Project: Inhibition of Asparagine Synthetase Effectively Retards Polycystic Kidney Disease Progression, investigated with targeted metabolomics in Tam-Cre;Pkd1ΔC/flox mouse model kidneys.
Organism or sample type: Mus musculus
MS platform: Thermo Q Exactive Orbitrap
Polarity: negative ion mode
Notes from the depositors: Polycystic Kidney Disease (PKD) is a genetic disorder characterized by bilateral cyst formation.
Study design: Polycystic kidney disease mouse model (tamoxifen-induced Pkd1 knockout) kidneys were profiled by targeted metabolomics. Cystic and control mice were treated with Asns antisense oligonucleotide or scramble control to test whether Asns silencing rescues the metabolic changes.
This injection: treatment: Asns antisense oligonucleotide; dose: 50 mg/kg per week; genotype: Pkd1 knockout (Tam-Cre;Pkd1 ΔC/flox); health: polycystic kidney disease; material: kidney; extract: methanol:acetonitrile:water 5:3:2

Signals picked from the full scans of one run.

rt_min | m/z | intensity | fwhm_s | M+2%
2.95 | 271.119 | 6.5e4 | 4 | -
2.95 | 808.514 | 5.8e4 | 6 | -
2.95 | 287.994 | 5.8e4 | 3 | -
2.95 | 299.150 | 5.8e4 | 8 | -
2.95 | 792.576 | 5.2e4 | 4 | -
2.96 | 661.560 | 2.0e5 | 2 | -
2.96 | 132.900 | 1.3e5 | 8 | -
2.96 | 122.976 | 1.0e5 | 5 | -
2.96 | 802.561 | 8.6e4 | 4 | -
2.96 | 714.508 | 8.5e4 | 6 | -
2.96 | 201.113 | 5.8e4 | 6 | -
2.96 | 766.512 | 5.7e4 | 3 | -
2.96 | 136.863 | 1.7e5 | 4 | -
2.96 | 65.015 | 1.4e5 | 2 | -
2.96 | 306.201 | 9.6e4 | 4 | -
2.96 | 135.971 | 8.0e4 | 3 | -
2.96 | 136.893 | 6.5e4 | 5 | -
2.96 | 116.035 | 5.8e4 | 5 | -
2.96 | 303.109 | 5.5e4 | 3 | -
2.97 | 245.067 | 5.6e4 | 1 | -
2.97 | 119.035 | 5.5e4 | 6 | -
2.97 | 83.025 | 3.8e5 | 1 | -
2.97 | 160.937 | 9.2e4 | 2 | -
2.97 | 798.537 | 5.6e4 | 4 | -
2.97 | 125.900 | 5.5e4 | 3 | -
2.98 | 671.565 | 1.3e5 | 2 | -
2.98 | 113.989 | 5.3e4 | 2 | -
2.99 | 341.270 | 4.2e5 | 2 | -
2.99 | 499.364 | 1.7e5 | 2 | -
2.99 | 241.108 | 8.5e4 | 9 | -
2.99 | 843.594 | 6.2e4 | 3 | -
2.99 | 752.551 | 5.8e4 | 7 | -
2.99 | 489.343 | 5.6e4 | 3 | -
2.99 | 112.015 | 5.3e4 | 12 | -
3.00 | 389.325 | 3.6e5 | 4 | -
3.00 | 387.294 | 6.0e4 | 5 | -
3.00 | 445.336 | 6.0e4 | 9 | -
3.00 | 389.288 | 1.4e5 | 3 | -
3.00 | 797.534 | 1.2e5 | 4 | -
3.00 | 816.517 | 6.3e4 | 4 | -
3.00 | 112.999 | 5.7e4 | 6 | -
3.00 | 243.160 | 5.6e4 | 1 | -
3.00 | 99.020 | 5.6e4 | 3 | -
3.00 | 743.543 | 5.5e4 | 5 | -
3.00 | 271.228 | 5.2e4 | 4 | -
3.01 | 405.304 | 7.1e4 | 3 | -
3.01 | 341.196 | 6.0e4 | 10 | -
3.01 | 521.397 | 5.3e4 | 4 | -
3.01 | 242.176 | 1.5e5 | 3 | -
3.01 | 146.035 | 7.0e4 | 11 | -
3.01 | 169.087 | 5.4e4 | 5 | -
3.01 | 475.382 | 5.6e4 | 6 | -
3.01 | 223.118 | 5.2e4 | 9 | -
3.02 | 306.197 | 6.2e4 | 11 | -
3.02 | 257.140 | 5.6e4 | 10 | -
3.02 | 393.312 | 7.2e4 | 13 | -
3.02 | 390.296 | 6.4e4 | 2 | -
3.02 | 558.402 | 5.9e4 | 3 | -
3.02 | 115.076 | 5.3e4 | 7 | -
3.03 | 790.503 | 7.1e4 | 8 | -
3.04 | 721.502 | 5.2e4 | 2 | -
3.04 | 83.025 | 3.6e5 | 2 | -
3.04 | 96.009 | 6.1e4 | 8 | -
3.04 | 389.276 | 5.3e4 | 3 | -
3.05 | 299.259 | 3.4e5 | 3 | -
3.05 | 485.271 | 2.3e5 | 22 | -
3.05 | 680.478 | 1.2e5 | 13 | -
3.05 | 355.158 | 8.8e4 | 2 | -
3.05 | 769.549 | 6.7e4 | 5 | -
3.05 | 468.282 | 6.5e4 | 2 | -
3.06 | 136.863 | 1.7e5 | 3 | -
3.06 | 315.254 | 1.0e5 | 3 | -
3.06 | 789.593 | 8.1e4 | 3 | -
3.06 | 138.860 | 5.8e4 | 6 | -
3.06 | 213.015 | 5.6e4 | 1 | -
3.06 | 126.965 | 5.9e5 | 6 | -
3.06 | 897.813 | 6.8e4 | 2 | -
3.06 | 705.535 | 6.7e4 | 3 | -
3.06 | 301.239 | 5.9e5 | 2 | -
3.06 | 495.318 | 2.9e5 | 2 | -
3.06 | 291.210 | 2.5e5 | 2 | -
3.06 | 317.251 | 1.5e5 | 2 | -
3.06 | 169.051 | 7.7e4 | 13 | -
3.06 | 245.067 | 6.8e4 | 2 | -
3.06 | 808.605 | 6.3e4 | 2 | -
3.06 | 512.290 | 6.1e4 | 8 | -
3.07 | 561.438 | 6.4e5 | 3 | -
3.07 | 65.170 | 2.4e5 | 3 | -
3.07 | 588.528 | 1.3e5 | 3 | -
3.07 | 293.207 | 1.0e5 | 2 | -
3.07 | 621.404 | 1.0e5 | 2 | -
3.07 | 898.491 | 6.0e4 | 14 | -
3.07 | 330.292 | 5.4e4 | 3 | -
3.07 | 368.266 | 5.0e5 | 65 | -
3.07 | 337.236 | 1.6e5 | 3 | -
3.07 | 393.296 | 1.5e5 | 14 | -
3.07 | 277.051 | 1.0e5 | 4 | -
3.07 | 241.072 | 9.8e4 | 3 | -
3.07 | 443.260 | 8.5e4 | 4 | -
3.07 | 313.165 | 7.4e4 | 23 | -
3.07 | 558.402 | 6.8e4 | 5 | -
3.07 | 419.337 | 6.1e4 | 6 | -
3.07 | 792.553 | 5.4e4 | 8 | -
3.08 | 173.046 | 5.5e5 | 87 | -
3.08 | 613.560 | 2.4e5 | 3 | -
3.08 | 160.937 | 1.4e5 | 6 | -
3.08 | 369.259 | 1.1e5 | 7 | -
3.08 | 513.355 | 1.0e5 | 5 | -
3.08 | 496.321 | 7.1e4 | 2 | -
3.08 | 656.459 | 7.0e4 | 4 | -
3.08 | 266.151 | 6.9e4 | 5 | -
3.08 | 331.140 | 6.0e4 | 2 | -
3.08 | 185.046 | 5.9e4 | 7 | -
3.08 | 287.994 | 5.7e4 | 11 | -
3.08 | 135.971 | 5.6e4 | 29 | -
3.08 | 411.348 | 5.5e4 | 6 | -
3.08 | 681.481 | 8.0e4 | 4 | -
3.08 | 217.854 | 6.9e4 | 5 | -
3.08 | 783.519 | 5.7e4 | 6 | -
3.09 | 347.094 | 5.7e4 | 3 | -
3.09 | 325.275 | 2.6e5 | 3 | -
3.09 | 552.273 | 1.9e5 | 25 | -
3.09 | 537.489 | 9.1e4 | 2 | -
3.09 | 341.270 | 6.3e4 | 2 | -
3.09 | 361.278 | 6.2e4 | 1 | -
3.09 | 203.056 | 5.9e4 | 13 | -
3.10 | 164.021 | 6.3e4 | 6 | -
3.10 | 377.237 | 3.5e5 | 2 | -
3.10 | 487.268 | 1.1e5 | 11 | -
3.10 | 70.312 | 6.5e4 | 1 | -
3.10 | 297.244 | 5.9e4 | 8 | -
3.10 | 343.267 | 5.3e4 | 3 | -
3.11 | 755.641 | 4.3e5 | 2 | 15
3.11 | 443.356 | 4.0e5 | 2 | -
3.11 | 587.453 | 3.0e5 | 2 | -
3.11 | 67.950 | 2.2e5 | 2 | -
3.11 | 317.225 | 1.9e5 | 2 | -
3.11 | 429.213 | 1.8e5 | 1 | -
3.11 | 563.505 | 1.7e5 | 2 | -
3.11 | 97.328 | 1.4e5 | 3 | -
3.11 | 160.937 | 1.1e5 | 1 | -
3.11 | 327.254 | 1.1e5 | 3 | -
3.11 | 521.333 | 9.0e4 | 2 | -
3.11 | 363.252 | 8.5e4 | 2 | -
3.11 | 68.061 | 8.4e4 | 2 | -
3.11 | 319.222 | 7.5e4 | 1 | -
3.11 | 639.575 | 6.7e4 | 2 | -
3.11 | 812.537 | 6.1e4 | 4 | -
3.11 | 846.616 | 5.7e4 | 11 | -
3.11 | 815.608 | 5.5e4 | 2 | -
3.11 | 687.578 | 6.0e4 | 12 | -
3.11 | 212.979 | 5.2e4 | 6 | -
3.12 | 341.270 | 5.6e4 | 5 | -
3.13 | 802.560 | 8.5e4 | 4 | -
3.13 | 677.449 | 7.8e4 | 6 | -
3.13 | 854.591 | 5.3e4 | 4 | -
3.13 | 389.326 | 3.1e5 | 13 | -
3.13 | 97.328 | 1.5e5 | 14 | -
3.13 | 160.937 | 1.2e5 | 1 | -
3.13 | 201.113 | 6.2e4 | 4 | -
3.13 | 245.067 | 6.1e4 | 4 | -
3.13 | 155.071 | 5.3e4 | 3 | -
3.13 | 74.025 | 5.2e4 | 6 | -
3.14 | 536.406 | 8.8e4 | 18 | -
3.14 | 83.025 | 5.8e5 | 1 | -
3.14 | 96.009 | 6.0e4 | 3 | -
3.14 | 227.041 | 5.3e4 | 6 | -
3.15 | 451.291 | 7.2e4 | 12 | -
3.15 | 132.900 | 1.5e5 | 3 | -
3.15 | 160.937 | 1.3e5 | 1 | -
3.15 | 389.337 | 8.9e4 | 4 | -
3.15 | 267.233 | 6.3e4 | 5 | -
3.15 | 417.322 | 2.1e5 | 2 | -
3.15 | 611.384 | 1.6e5 | 24 | -
3.15 | 136.863 | 1.5e5 | 6 | -
3.15 | 450.297 | 9.2e4 | 3 | -
3.15 | 266.151 | 7.3e4 | 6 | -
3.16 | 201.958 | 1.7e5 | 3 | -
3.16 | 378.294 | 5.9e4 | 13 | -
3.16 | 126.965 | 5.8e5 | 14 | -
3.16 | 393.278 | 1.0e5 | 3 | -
3.16 | 146.035 | 7.1e4 | 9 | -
3.16 | 132.923 | 6.1e4 | 5 | -
3.16 | 794.547 | 6.0e4 | 5 | -
3.17 | 307.264 | 6.8e5 | 4 | -
3.17 | 160.937 | 1.3e5 | 4 | -
3.17 | 637.560 | 1.0e5 | 4 | -
3.17 | 389.296 | 2.7e5 | 3 | -
3.17 | 393.312 | 5.7e4 | 15 | -
3.17 | 136.893 | 5.5e4 | 5 | -
3.18 | 441.250 | 1.4e5 | 2 | -
3.18 | 161.046 | 5.8e4 | 3 | -
3.18 | 80.917 | 5.6e5 | 14 | -
3.18 | 721.502 | 4.1e5 | 7 | -
3.18 | 749.524 | 3.6e5 | 8 | -
3.18 | 83.058 | 1.6e5 | 7 | -
3.18 | 417.205 | 1.3e5 | 2 | -
3.18 | 381.229 | 6.6e4 | 2 | -
3.18 | 361.278 | 5.8e4 | 2 | -
3.18 | 885.549 | 5.5e4 | 2 | -
